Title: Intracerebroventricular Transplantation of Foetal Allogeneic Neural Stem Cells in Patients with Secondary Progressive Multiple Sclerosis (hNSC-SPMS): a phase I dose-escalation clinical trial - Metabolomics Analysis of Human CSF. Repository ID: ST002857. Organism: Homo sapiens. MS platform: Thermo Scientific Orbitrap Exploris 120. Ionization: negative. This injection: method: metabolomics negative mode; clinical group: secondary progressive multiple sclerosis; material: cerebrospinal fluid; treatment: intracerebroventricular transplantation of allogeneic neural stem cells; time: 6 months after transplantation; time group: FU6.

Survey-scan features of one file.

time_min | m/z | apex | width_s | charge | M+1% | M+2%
0.76 | 426.9613 | 4.5e5 | 7 | - | - | -
0.76 | 646.8772 | 4.2e5 | 6 | - | - | -
0.76 | 726.9318 | 4.1e5 | 4 | - | - | -
0.76 | 673.9501 | 4.0e5 | 6 | - | - | -
0.76 | 572.9584 | 3.9e5 | 6 | 1 | 56 | -
0.76 | 524.9676 | 3.5e5 | 6 | - | - | -
0.76 | 563.9337 | 3.1e5 | 6 | - | - | -
0.76 | 649.9020 | 2.7e5 | 4 | - | - | -
0.76 | 120.0316 | 2.4e5 | 19 | - | - | -
0.76 | 691.9078 | 2.1e5 | 4 | - | - | -
0.76 | 622.9160 | 8.9e5 | 6 | 1 | 57 | -
0.76 | 671.9330 | 4.8e5 | 4 | - | - | -
0.76 | 517.9590 | 4.7e5 | 6 | - | - | -
0.76 | 854.9093 | 4.6e5 | 6 | - | - | -
0.76 | 497.9632 | 4.5e5 | 5 | - | - | -
0.76 | 509.9438 | 4.4e5 | 6 | 1 | 45 | -
0.76 | 697.9112 | 4.3e5 | 5 | - | - | -
0.76 | 476.9573 | 4.1e5 | 4 | - | - | -
0.76 | 562.9253 | 3.9e5 | 4 | - | - | -
0.76 | 483.9658 | 3.3e5 | 3 | - | - | -
0.76 | 548.9287 | 2.4e5 | 5 | - | - | -
0.76 | 585.9445 | 2.3e5 | 1 | - | - | -
0.76 | 648.9503 | 1.9e5 | 2 | - | - | -
0.76 | 624.4253 | 1.8e5 | 2 | - | - | -
0.76 | 546.4743 | 1.7e5 | 2 | - | - | -
0.76 | 604.8667 | 1.7e5 | 2 | - | - | -
0.76 | 562.9936 | 1.7e5 | 3 | - | - | -
0.76 | 74.0248 | 1.5e5 | 2 | - | - | -
0.76 | 500.9191 | 1.3e5 | 1 | - | - | -
0.76 | 764.9188 | 1.3e5 | 4 | - | - | -
0.77 | 720.9501 | 7.8e5 | 6 | - | - | -
0.77 | 610.9353 | 5.9e5 | 6 | - | - | -
0.77 | 706.9351 | 5.8e5 | 6 | - | - | -
0.77 | 651.9370 | 4.9e5 | 4 | - | - | -
0.77 | 908.9180 | 4.6e5 | 6 | - | - | -
0.77 | 884.9564 | 4.4e5 | 6 | - | - | -
0.77 | 647.9717 | 3.8e5 | 5 | - | - | -
0.77 | 746.9287 | 3.4e5 | 5 | - | - | -
0.77 | 504.9708 | 3.1e5 | 6 | - | - | -
0.77 | 950.9278 | 3.0e5 | 5 | - | - | -
